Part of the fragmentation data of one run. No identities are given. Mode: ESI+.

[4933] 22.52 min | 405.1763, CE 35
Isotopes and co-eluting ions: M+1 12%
m/z: 225.2101 Int.: 47 | m/z: 243.0910 Int.: 1000

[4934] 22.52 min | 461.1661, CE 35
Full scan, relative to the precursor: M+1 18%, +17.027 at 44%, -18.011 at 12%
m/z: 317.1456 Int.: 55 | m/z: 358.9822 Int.: 76 | m/z: 371.1333 Int.: 49 | m/z: 375.1149 Int.: 83 | m/z: 380.2520 Int.: 44 | m/z: 389.4722 Int.: 34 | m/z: 395.1435 Int.: 91 | m/z: 400.9824 Int.: 77 | m/z: 414.0284 Int.: 41 | m/z: 415.0966 Int.: 68 | m/z: 417.1339 Int.: 130 | m/z: 428.0190 Int.: 107 | m/z: 429.0935 Int.: 54 | m/z: 429.9799 Int.: 239 | m/z: 431.1365 Int.: 53 | m/z: 433.3048 Int.: 82 | m/z: 439.1407 Int.: 34 | m/z: 442.4758 Int.: 293 | m/z: 443.0987 Int.: 1000 | m/z: 444.9764 Int.: 265 | m/z: 445.9898 Int.: 46 | m/z: 452.8927 Int.: 54

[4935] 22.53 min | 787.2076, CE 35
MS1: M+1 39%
m/z: 287.1703 Int.: 984 | m/z: 301.2175 Int.: 80 | m/z: 321.2076 Int.: 66 | m/z: 329.1584 Int.: 298 | m/z: 338.0500 Int.: 88 | m/z: 339.1159 Int.: 566 | m/z: 427.1713 Int.: 95 | m/z: 449.1547 Int.: 1000 | m/z: 462.8552 Int.: 123 | m/z: 539.5307 Int.: 77 | m/z: 559.0541 Int.: 84 | m/z: 606.5048 Int.: 119 | m/z: 607.1572 Int.: 130 | m/z: 624.2473 Int.: 367 | m/z: 625.1113 Int.: 376 | m/z: 695.4021 Int.: 109 | m/z: 697.0802 Int.: 146 | m/z: 723.4664 Int.: 132 | m/z: 755.4614 Int.: 117 | m/z: 768.2974 Int.: 104 | m/z: 769.1818 Int.: 458 | m/z: 776.0002 Int.: 84

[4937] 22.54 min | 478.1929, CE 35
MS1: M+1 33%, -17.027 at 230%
m/z: 165.2153 Int.: 17 | m/z: 189.1052 Int.: 15 | m/z: 195.2203 Int.: 82 | m/z: 213.0700 Int.: 183 | m/z: 223.1991 Int.: 30 | m/z: 229.1665 Int.: 14 | m/z: 237.1132 Int.: 330 | m/z: 261.1953 Int.: 26 | m/z: 279.1247 Int.: 612 | m/z: 291.1683 Int.: 16 | m/z: 303.1057 Int.: 383 | m/z: 321.1012 Int.: 535 | m/z: 339.1213 Int.: 10 | m/z: 357.0337 Int.: 11 | m/z: 381.0352 Int.: 31 | m/z: 406.9494 Int.: 101 | m/z: 424.2004 Int.: 15 | m/z: 425.0120 Int.: 437 | m/z: 442.1680 Int.: 234 | m/z: 442.9130 Int.: 1000 | m/z: 459.1303 Int.: 16 | m/z: 460.5493 Int.: 125

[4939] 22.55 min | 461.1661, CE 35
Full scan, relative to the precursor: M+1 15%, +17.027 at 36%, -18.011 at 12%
m/z: 295.2980 Int.: 24 | m/z: 299.1525 Int.: 47 | m/z: 340.6712 Int.: 22 | m/z: 341.3097 Int.: 23 | m/z: 359.0293 Int.: 24 | m/z: 361.3814 Int.: 24 | m/z: 363.7061 Int.: 35 | m/z: 369.1262 Int.: 30 | m/z: 370.1667 Int.: 29 | m/z: 394.8603 Int.: 34 | m/z: 400.9653 Int.: 63 | m/z: 413.7523 Int.: 67 | m/z: 417.1099 Int.: 71 | m/z: 419.7691 Int.: 23 | m/z: 425.2516 Int.: 39 | m/z: 428.1059 Int.: 88 | m/z: 429.3326 Int.: 54 | m/z: 429.9663 Int.: 129 | m/z: 443.0366 Int.: 1000 | m/z: 444.8117 Int.: 195 | m/z: 446.0818 Int.: 58 | m/z: 451.9079 Int.: 32

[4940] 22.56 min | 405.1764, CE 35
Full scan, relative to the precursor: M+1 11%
m/z: 225.1280 Int.: 52 | m/z: 243.1130 Int.: 1000

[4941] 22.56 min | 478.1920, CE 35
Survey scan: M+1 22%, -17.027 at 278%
m/z: 209.2098 Int.: 16 | m/z: 213.0671 Int.: 179 | m/z: 223.1562 Int.: 23 | m/z: 237.1607 Int.: 263 | m/z: 261.1848 Int.: 25 | m/z: 279.0556 Int.: 509 | m/z: 303.1339 Int.: 337 | m/z: 321.1505 Int.: 474 | m/z: 381.1959 Int.: 17 | m/z: 406.4895 Int.: 32 | m/z: 407.1436 Int.: 61 | m/z: 424.3935 Int.: 55 | m/z: 425.0146 Int.: 368 | m/z: 442.7287 Int.: 1000 | m/z: 459.8064 Int.: 17 | m/z: 460.7411 Int.: 105

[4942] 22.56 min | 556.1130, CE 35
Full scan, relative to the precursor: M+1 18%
m/z: 289.2036 Int.: 27 | m/z: 322.0223 Int.: 103 | m/z: 343.9854 Int.: 54 | m/z: 364.1042 Int.: 104 | m/z: 375.3216 Int.: 26 | m/z: 377.7437 Int.: 26 | m/z: 393.4740 Int.: 106 | m/z: 394.1550 Int.: 125 | m/z: 399.2996 Int.: 47 | m/z: 424.1102 Int.: 1000 | m/z: 466.0471 Int.: 25 | m/z: 470.4654 Int.: 27 | m/z: 480.1691 Int.: 55 | m/z: 492.0038 Int.: 40 | m/z: 506.1802 Int.: 83 | m/z: 509.9053 Int.: 967 | m/z: 519.1562 Int.: 33 | m/z: 519.9930 Int.: 68 | m/z: 522.1148 Int.: 27 | m/z: 537.1187 Int.: 80 | m/z: 538.2748 Int.: 201 | m/z: 540.2977 Int.: 37

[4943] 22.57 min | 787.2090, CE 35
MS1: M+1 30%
m/z: 287.1528 Int.: 1000 | m/z: 321.0561 Int.: 273 | m/z: 329.1779 Int.: 156 | m/z: 339.0068 Int.: 884 | m/z: 395.1100 Int.: 86 | m/z: 413.0479 Int.: 92 | m/z: 449.0209 Int.: 742 | m/z: 457.3060 Int.: 82 | m/z: 463.4496 Int.: 85 | m/z: 539.2941 Int.: 76 | m/z: 604.2403 Int.: 98 | m/z: 606.1498 Int.: 150 | m/z: 607.0050 Int.: 154 | m/z: 624.1417 Int.: 233 | m/z: 625.0687 Int.: 354 | m/z: 649.5969 Int.: 125 | m/z: 663.1351 Int.: 115 | m/z: 693.8943 Int.: 78 | m/z: 706.0220 Int.: 113 | m/z: 711.0654 Int.: 79 | m/z: 768.3436 Int.: 126 | m/z: 769.2288 Int.: 162

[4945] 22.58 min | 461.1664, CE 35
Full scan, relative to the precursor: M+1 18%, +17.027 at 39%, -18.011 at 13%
m/z: 194.2079 Int.: 73 | m/z: 213.0849 Int.: 45 | m/z: 285.3221 Int.: 45 | m/z: 295.1004 Int.: 43 | m/z: 299.1614 Int.: 70 | m/z: 370.9680 Int.: 47 | m/z: 393.2727 Int.: 59 | m/z: 400.8769 Int.: 80 | m/z: 404.9794 Int.: 95 | m/z: 413.9716 Int.: 73 | m/z: 414.9532 Int.: 78 | m/z: 416.0293 Int.: 61 | m/z: 417.2537 Int.: 88 | m/z: 420.1867 Int.: 70 | m/z: 421.7215 Int.: 62 | m/z: 422.8784 Int.: 66 | m/z: 429.9591 Int.: 179 | m/z: 442.8865 Int.: 1000 | m/z: 443.6703 Int.: 61 | m/z: 444.9929 Int.: 191 | m/z: 448.8988 Int.: 91 | m/z: 451.6944 Int.: 85

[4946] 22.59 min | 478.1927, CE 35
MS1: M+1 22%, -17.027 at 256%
m/z: 165.2036 Int.: 14 | m/z: 180.1599 Int.: 14 | m/z: 195.1859 Int.: 88 | m/z: 209.0209 Int.: 14 | m/z: 213.1017 Int.: 168 | m/z: 223.0841 Int.: 25 | m/z: 229.2811 Int.: 18 | m/z: 237.1726 Int.: 304 | m/z: 261.2751 Int.: 25 | m/z: 279.1159 Int.: 500 | m/z: 303.1605 Int.: 391 | m/z: 321.1618 Int.: 500 | m/z: 339.2004 Int.: 12 | m/z: 381.1786 Int.: 21 | m/z: 406.9893 Int.: 74 | m/z: 424.9521 Int.: 441 | m/z: 442.0724 Int.: 160 | m/z: 442.9047 Int.: 1000 | m/z: 459.3601 Int.: 19 | m/z: 460.4000 Int.: 60 | m/z: 461.0295 Int.: 35

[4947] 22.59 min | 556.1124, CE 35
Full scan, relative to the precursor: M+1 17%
m/z: 285.1459 Int.: 24 | m/z: 297.8811 Int.: 45 | m/z: 299.8911 Int.: 36 | m/z: 322.0752 Int.: 66 | m/z: 343.8845 Int.: 58 | m/z: 364.1621 Int.: 54 | m/z: 393.4417 Int.: 32 | m/z: 394.2114 Int.: 160 | m/z: 405.9735 Int.: 25 | m/z: 407.8413 Int.: 32 | m/z: 424.0808 Int.: 875 | m/z: 449.9688 Int.: 31 | m/z: 466.1483 Int.: 56 | m/z: 481.1459 Int.: 40 | m/z: 506.1488 Int.: 31 | m/z: 509.8734 Int.: 1000 | m/z: 511.9578 Int.: 27 | m/z: 520.2396 Int.: 50 | m/z: 524.0457 Int.: 39 | m/z: 537.1807 Int.: 41 | m/z: 538.1191 Int.: 137 | m/z: 538.9872 Int.: 23

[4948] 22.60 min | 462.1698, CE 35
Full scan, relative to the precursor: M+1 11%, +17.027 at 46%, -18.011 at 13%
m/z: 268.2292 Int.: 99 | m/z: 286.1005 Int.: 90 | m/z: 338.2692 Int.: 112 | m/z: 358.9734 Int.: 82 | m/z: 374.2556 Int.: 99 | m/z: 392.4751 Int.: 211 | m/z: 402.1506 Int.: 143 | m/z: 407.2718 Int.: 129 | m/z: 408.8159 Int.: 160 | m/z: 415.8136 Int.: 155 | m/z: 418.1306 Int.: 174 | m/z: 420.7706 Int.: 246 | m/z: 428.8015 Int.: 213 | m/z: 430.8916 Int.: 143 | m/z: 433.9540 Int.: 93 | m/z: 435.1776 Int.: 132 | m/z: 436.9159 Int.: 95 | m/z: 444.0014 Int.: 1000 | m/z: 445.0982 Int.: 81 | m/z: 445.9869 Int.: 147 | m/z: 447.0522 Int.: 153 | m/z: 452.5522 Int.: 120

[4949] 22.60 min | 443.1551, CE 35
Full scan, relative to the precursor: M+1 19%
m/z: 208.9681 Int.: 116 | m/z: 212.0171 Int.: 122 | m/z: 237.2207 Int.: 139 | m/z: 253.2780 Int.: 147 | m/z: 261.0489 Int.: 131 | m/z: 279.1148 Int.: 208 | m/z: 303.0978 Int.: 253 | m/z: 311.1491 Int.: 194 | m/z: 321.2003 Int.: 144 | m/z: 383.0894 Int.: 252 | m/z: 396.7849 Int.: 123 | m/z: 398.2121 Int.: 132 | m/z: 399.0675 Int.: 188 | m/z: 407.0653 Int.: 188 | m/z: 411.0232 Int.: 204 | m/z: 425.0237 Int.: 1000 | m/z: 426.3850 Int.: 235 | m/z: 427.2174 Int.: 461 | m/z: 428.0511 Int.: 470 | m/z: 428.9814 Int.: 138 | m/z: 433.7024 Int.: 117 | m/z: 434.8542 Int.: 151

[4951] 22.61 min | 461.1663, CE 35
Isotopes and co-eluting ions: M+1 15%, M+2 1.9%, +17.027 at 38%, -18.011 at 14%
m/z: 182.0489 Int.: 64 | m/z: 196.2278 Int.: 78 | m/z: 213.0906 Int.: 87 | m/z: 225.0372 Int.: 77 | m/z: 267.1210 Int.: 83 | m/z: 284.9891 Int.: 94 | m/z: 326.9932 Int.: 57 | m/z: 355.3990 Int.: 86 | m/z: 375.3083 Int.: 147 | m/z: 397.1489 Int.: 56 | m/z: 400.9360 Int.: 86 | m/z: 403.2082 Int.: 56 | m/z: 409.1633 Int.: 59 | m/z: 415.9173 Int.: 76 | m/z: 425.2108 Int.: 165 | m/z: 428.2828 Int.: 83 | m/z: 429.3347 Int.: 82 | m/z: 430.0827 Int.: 91 | m/z: 442.8883 Int.: 1000 | m/z: 443.7972 Int.: 60 | m/z: 444.8672 Int.: 281 | m/z: 445.6857 Int.: 101

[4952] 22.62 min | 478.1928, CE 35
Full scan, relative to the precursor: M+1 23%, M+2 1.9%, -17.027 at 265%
m/z: 180.1986 Int.: 11 | m/z: 195.2222 Int.: 64 | m/z: 209.2416 Int.: 11 | m/z: 213.1692 Int.: 173 | m/z: 223.2361 Int.: 24 | m/z: 237.0899 Int.: 325 | m/z: 261.2165 Int.: 28 | m/z: 279.0961 Int.: 493 | m/z: 291.1290 Int.: 12 | m/z: 303.1794 Int.: 397 | m/z: 321.0992 Int.: 530 | m/z: 381.2703 Int.: 18 | m/z: 406.3186 Int.: 11 | m/z: 407.0381 Int.: 104 | m/z: 424.9865 Int.: 473 | m/z: 442.1316 Int.: 131 | m/z: 442.7807 Int.: 1000 | m/z: 459.9003 Int.: 19 | m/z: 460.7561 Int.: 96

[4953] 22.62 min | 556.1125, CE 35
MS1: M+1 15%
m/z: 298.0775 Int.: 30 | m/z: 322.1212 Int.: 87 | m/z: 330.8976 Int.: 32 | m/z: 343.9288 Int.: 42 | m/z: 364.0857 Int.: 70 | m/z: 375.8835 Int.: 33 | m/z: 393.0718 Int.: 29 | m/z: 394.0098 Int.: 292 | m/z: 406.0013 Int.: 39 | m/z: 407.9695 Int.: 75 | m/z: 424.1102 Int.: 996 | m/z: 465.7938 Int.: 61 | m/z: 471.2872 Int.: 35 | m/z: 474.5577 Int.: 34 | m/z: 479.8986 Int.: 29 | m/z: 491.8578 Int.: 53 | m/z: 510.0486 Int.: 1000 | m/z: 519.5558 Int.: 30 | m/z: 520.2296 Int.: 72 | m/z: 537.6356 Int.: 55 | m/z: 538.3608 Int.: 89 | m/z: 539.2581 Int.: 32

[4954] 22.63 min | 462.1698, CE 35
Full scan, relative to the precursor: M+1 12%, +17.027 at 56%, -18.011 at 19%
m/z: 206.9191 Int.: 150 | m/z: 223.2740 Int.: 93 | m/z: 268.1862 Int.: 129 | m/z: 299.9478 Int.: 76 | m/z: 306.3342 Int.: 81 | m/z: 341.8381 Int.: 79 | m/z: 370.2747 Int.: 119 | m/z: 372.1779 Int.: 80 | m/z: 378.9559 Int.: 101 | m/z: 381.8855 Int.: 74 | m/z: 382.9106 Int.: 74 | m/z: 402.1686 Int.: 82 | m/z: 407.0428 Int.: 92 | m/z: 409.3093 Int.: 79 | m/z: 418.2293 Int.: 125 | m/z: 421.0743 Int.: 208 | m/z: 429.7475 Int.: 76 | m/z: 430.8575 Int.: 159 | m/z: 433.4157 Int.: 98 | m/z: 444.0074 Int.: 1000 | m/z: 446.9933 Int.: 388 | m/z: 450.1457 Int.: 141

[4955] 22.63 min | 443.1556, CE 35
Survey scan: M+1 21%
m/z: 237.0796 Int.: 138 | m/z: 279.1322 Int.: 485 | m/z: 281.1392 Int.: 58 | m/z: 303.1363 Int.: 251 | m/z: 311.2313 Int.: 81 | m/z: 321.0751 Int.: 133 | m/z: 352.7569 Int.: 79 | m/z: 367.1384 Int.: 102 | m/z: 379.0999 Int.: 59 | m/z: 396.8049 Int.: 146 | m/z: 398.1533 Int.: 58 | m/z: 399.1283 Int.: 70 | m/z: 401.9558 Int.: 67 | m/z: 406.9854 Int.: 117 | m/z: 411.3317 Int.: 146 | m/z: 419.8027 Int.: 89 | m/z: 424.1703 Int.: 60 | m/z: 425.0687 Int.: 1000 | m/z: 426.1088 Int.: 57 | m/z: 427.0737 Int.: 219 | m/z: 428.0182 Int.: 198 | m/z: 434.0522 Int.: 107

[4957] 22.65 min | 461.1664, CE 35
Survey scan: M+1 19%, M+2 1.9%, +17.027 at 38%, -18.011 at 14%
m/z: 162.0704 Int.: 71 | m/z: 181.1573 Int.: 128 | m/z: 194.1434 Int.: 64 | m/z: 197.0027 Int.: 175 | m/z: 213.0974 Int.: 140 | m/z: 299.2441 Int.: 121 | m/z: 304.1903 Int.: 79 | m/z: 324.2682 Int.: 63 | m/z: 325.1078 Int.: 63 | m/z: 341.0953 Int.: 107 | m/z: 363.3907 Int.: 118 | m/z: 374.9646 Int.: 133 | m/z: 376.7873 Int.: 161 | m/z: 380.7783 Int.: 167 | m/z: 401.3047 Int.: 84 | m/z: 416.8117 Int.: 74 | m/z: 428.0457 Int.: 106 | m/z: 429.0254 Int.: 104 | m/z: 430.4040 Int.: 241 | m/z: 432.1686 Int.: 132 | m/z: 443.0580 Int.: 1000 | m/z: 445.2760 Int.: 306

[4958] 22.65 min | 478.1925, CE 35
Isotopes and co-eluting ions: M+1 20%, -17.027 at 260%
m/z: 165.0593 Int.: 19 | m/z: 180.2061 Int.: 11 | m/z: 195.1557 Int.: 57 | m/z: 213.1091 Int.: 141 | m/z: 223.2534 Int.: 21 | m/z: 237.0875 Int.: 270 | m/z: 261.1763 Int.: 20 | m/z: 279.1161 Int.: 435 | m/z: 291.0455 Int.: 12 | m/z: 303.1177 Int.: 368 | m/z: 321.2456 Int.: 441 | m/z: 357.2410 Int.: 10 | m/z: 380.9546 Int.: 14 | m/z: 407.0013 Int.: 92 | m/z: 424.9439 Int.: 413 | m/z: 442.7128 Int.: 1000

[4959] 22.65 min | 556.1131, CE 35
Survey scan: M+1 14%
m/z: 258.0780 Int.: 30 | m/z: 298.1254 Int.: 29 | m/z: 322.0412 Int.: 82 | m/z: 331.1074 Int.: 34 | m/z: 344.2814 Int.: 56 | m/z: 364.0270 Int.: 68 | m/z: 376.2451 Int.: 45 | m/z: 377.9931 Int.: 30 | m/z: 393.9000 Int.: 141 | m/z: 405.9473 Int.: 73 | m/z: 424.1270 Int.: 908 | m/z: 425.1550 Int.: 44 | m/z: 466.1439 Int.: 73 | m/z: 475.3186 Int.: 47 | m/z: 507.3196 Int.: 30 | m/z: 509.9825 Int.: 1000 | m/z: 511.2575 Int.: 40 | m/z: 519.9741 Int.: 42 | m/z: 532.2399 Int.: 31 | m/z: 537.3167 Int.: 63 | m/z: 538.2491 Int.: 163 | m/z: 542.9660 Int.: 63

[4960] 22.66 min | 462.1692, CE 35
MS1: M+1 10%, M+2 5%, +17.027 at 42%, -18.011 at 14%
m/z: 151.1804 Int.: 132 | m/z: 193.1287 Int.: 107 | m/z: 224.2135 Int.: 63 | m/z: 268.1526 Int.: 714 | m/z: 300.2259 Int.: 99 | m/z: 319.8134 Int.: 83 | m/z: 341.6689 Int.: 64 | m/z: 376.2863 Int.: 60 | m/z: 382.9106 Int.: 77 | m/z: 394.7545 Int.: 71 | m/z: 403.0040 Int.: 140 | m/z: 418.2625 Int.: 149 | m/z: 421.0379 Int.: 214 | m/z: 424.3509 Int.: 53 | m/z: 426.1943 Int.: 59 | m/z: 430.8136 Int.: 118 | m/z: 434.2704 Int.: 56 | m/z: 435.4419 Int.: 140 | m/z: 444.0139 Int.: 1000 | m/z: 445.3107 Int.: 76 | m/z: 445.9884 Int.: 97 | m/z: 446.9414 Int.: 211

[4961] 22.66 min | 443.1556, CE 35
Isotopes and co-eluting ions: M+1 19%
m/z: 279.1496 Int.: 214 | m/z: 296.2875 Int.: 64 | m/z: 303.2352 Int.: 274 | m/z: 311.1836 Int.: 100 | m/z: 367.1935 Int.: 105 | m/z: 383.0329 Int.: 101 | m/z: 385.0993 Int.: 88 | m/z: 387.0865 Int.: 131 | m/z: 388.6581 Int.: 81 | m/z: 398.1254 Int.: 79 | m/z: 398.9972 Int.: 170 | m/z: 407.2284 Int.: 173 | m/z: 411.3322 Int.: 86 | m/z: 411.9765 Int.: 149 | m/z: 413.2056 Int.: 63 | m/z: 414.1615 Int.: 62 | m/z: 424.3407 Int.: 201 | m/z: 425.1868 Int.: 1000 | m/z: 426.1566 Int.: 109 | m/z: 427.0032 Int.: 511 | m/z: 428.0028 Int.: 410 | m/z: 437.1018 Int.: 113

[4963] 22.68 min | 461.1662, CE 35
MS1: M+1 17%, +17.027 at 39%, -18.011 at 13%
m/z: 180.0695 Int.: 75 | m/z: 194.0655 Int.: 190 | m/z: 235.2482 Int.: 55 | m/z: 287.1945 Int.: 48 | m/z: 299.0466 Int.: 53 | m/z: 307.0554 Int.: 139 | m/z: 340.9658 Int.: 116 | m/z: 347.9419 Int.: 88 | m/z: 358.9898 Int.: 50 | m/z: 375.3085 Int.: 62 | m/z: 379.7039 Int.: 122 | m/z: 416.4054 Int.: 117 | m/z: 417.1351 Int.: 272 | m/z: 425.0800 Int.: 80 | m/z: 427.7657 Int.: 84 | m/z: 430.1598 Int.: 77 | m/z: 433.0046 Int.: 60 | m/z: 443.0706 Int.: 1000 | m/z: 444.2395 Int.: 79 | m/z: 445.1563 Int.: 320 | m/z: 446.0754 Int.: 66 | m/z: 452.1861 Int.: 96

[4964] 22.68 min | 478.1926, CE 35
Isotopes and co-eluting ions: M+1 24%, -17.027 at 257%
m/z: 180.1821 Int.: 10 | m/z: 195.1845 Int.: 70 | m/z: 209.2686 Int.: 12 | m/z: 213.1946 Int.: 178 | m/z: 223.1591 Int.: 22 | m/z: 237.1035 Int.: 282 | m/z: 261.2686 Int.: 36 | m/z: 279.1259 Int.: 583 | m/z: 291.0988 Int.: 17 | m/z: 303.0563 Int.: 401 | m/z: 321.1581 Int.: 546 | m/z: 339.2775 Int.: 13 | m/z: 381.0361 Int.: 28 | m/z: 406.8984 Int.: 112 | m/z: 424.4128 Int.: 65 | m/z: 425.1575 Int.: 367 | m/z: 442.1143 Int.: 182 | m/z: 442.8630 Int.: 1000 | m/z: 460.1742 Int.: 36 | m/z: 460.8868 Int.: 81

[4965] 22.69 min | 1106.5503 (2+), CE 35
m/z: 357.2978 Int.: 158 | m/z: 712.1269 Int.: 127 | m/z: 868.3523 Int.: 129 | m/z: 919.7529 Int.: 194 | m/z: 928.8195 Int.: 172 | m/z: 1001.7981 Int.: 62 | m/z: 1053.4592 Int.: 158 | m/z: 1062.2119 Int.: 722 | m/z: 1076.6128 Int.: 48 | m/z: 1327.6481 Int.: 82 | m/z: 1344.6416 Int.: 240 | m/z: 1345.7112 Int.: 130 | m/z: 1500.6471 Int.: 318 | m/z: 1501.6201 Int.: 113 | m/z: 1628.6039 Int.: 80 | m/z: 1629.8314 Int.: 93 | m/z: 1634.1378 Int.: 85 | m/z: 1828.4432 Int.: 76 | m/z: 1838.1390 Int.: 164 | m/z: 1838.9089 Int.: 96 | m/z: 1855.8411 Int.: 776 | m/z: 1856.8718 Int.: 1000

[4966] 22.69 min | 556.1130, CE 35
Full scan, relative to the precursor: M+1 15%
m/z: 298.0765 Int.: 53 | m/z: 322.1033 Int.: 59 | m/z: 330.9110 Int.: 81 | m/z: 332.2318 Int.: 48 | m/z: 343.8834 Int.: 144 | m/z: 346.2828 Int.: 114 | m/z: 394.2827 Int.: 67 | m/z: 407.2236 Int.: 80 | m/z: 423.3661 Int.: 74 | m/z: 424.0455 Int.: 877 | m/z: 432.8586 Int.: 75 | m/z: 440.3636 Int.: 89 | m/z: 462.5554 Int.: 111 | m/z: 492.0715 Int.: 90 | m/z: 502.0799 Int.: 53 | m/z: 509.8630 Int.: 1000 | m/z: 511.1536 Int.: 75 | m/z: 520.1230 Int.: 87 | m/z: 524.2001 Int.: 55 | m/z: 537.3194 Int.: 195 | m/z: 538.2683 Int.: 274 | m/z: 539.3016 Int.: 105

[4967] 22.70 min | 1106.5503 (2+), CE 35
m/z: 648.3154 Int.: 252 | m/z: 667.3683 Int.: 254 | m/z: 863.0642 Int.: 622 | m/z: 873.2650 Int.: 232 | m/z: 916.4456 Int.: 215 | m/z: 1000.5255 Int.: 507 | m/z: 1005.5657 Int.: 254 | m/z: 1019.9246 Int.: 748 | m/z: 1061.9225 Int.: 498 | m/z: 1070.9489 Int.: 270 | m/z: 1088.3347 Int.: 495 | m/z: 1152.6973 Int.: 1000 | m/z: 1239.1436 Int.: 236 | m/z: 1294.7167 Int.: 272 | m/z: 1323.8627 Int.: 290 | m/z: 1332.0376 Int.: 286 | m/z: 1397.1897 Int.: 354 | m/z: 1463.6504 Int.: 228 | m/z: 1472.8610 Int.: 719 | m/z: 1547.6805 Int.: 278 | m/z: 1837.6927 Int.: 769 | m/z: 1855.8685 Int.: 319

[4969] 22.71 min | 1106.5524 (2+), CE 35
m/z: 357.2704 Int.: 167 | m/z: 623.2400 Int.: 60 | m/z: 712.4115 Int.: 104 | m/z: 738.4055 Int.: 69 | m/z: 868.1858 Int.: 122 | m/z: 928.5897 Int.: 115 | m/z: 977.4154 Int.: 80 | m/z: 1000.4648 Int.: 73 | m/z: 1053.1709 Int.: 148 | m/z: 1062.1619 Int.: 1000 | m/z: 1088.1154 Int.: 76 | m/z: 1245.4496 Int.: 65 | m/z: 1344.5619 Int.: 246 | m/z: 1345.5817 Int.: 156 | m/z: 1500.6786 Int.: 328 | m/z: 1501.6005 Int.: 213 | m/z: 1628.6085 Int.: 60 | m/z: 1629.6862 Int.: 65 | m/z: 1828.8629 Int.: 71 | m/z: 1838.8073 Int.: 161 | m/z: 1855.8844 Int.: 821 | m/z: 1856.9417 Int.: 934

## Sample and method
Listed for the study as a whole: Allium tuberosum, Allium fistulosum x Allium tuberosum, Allium fistulosum, blank sample
Mass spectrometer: LTQ-FT (Thermo Fisher Scientific)
Sample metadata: organism: Allium fistulosum x Allium tuberosum; cultivar: Nakamidori; tissue: leaf
Data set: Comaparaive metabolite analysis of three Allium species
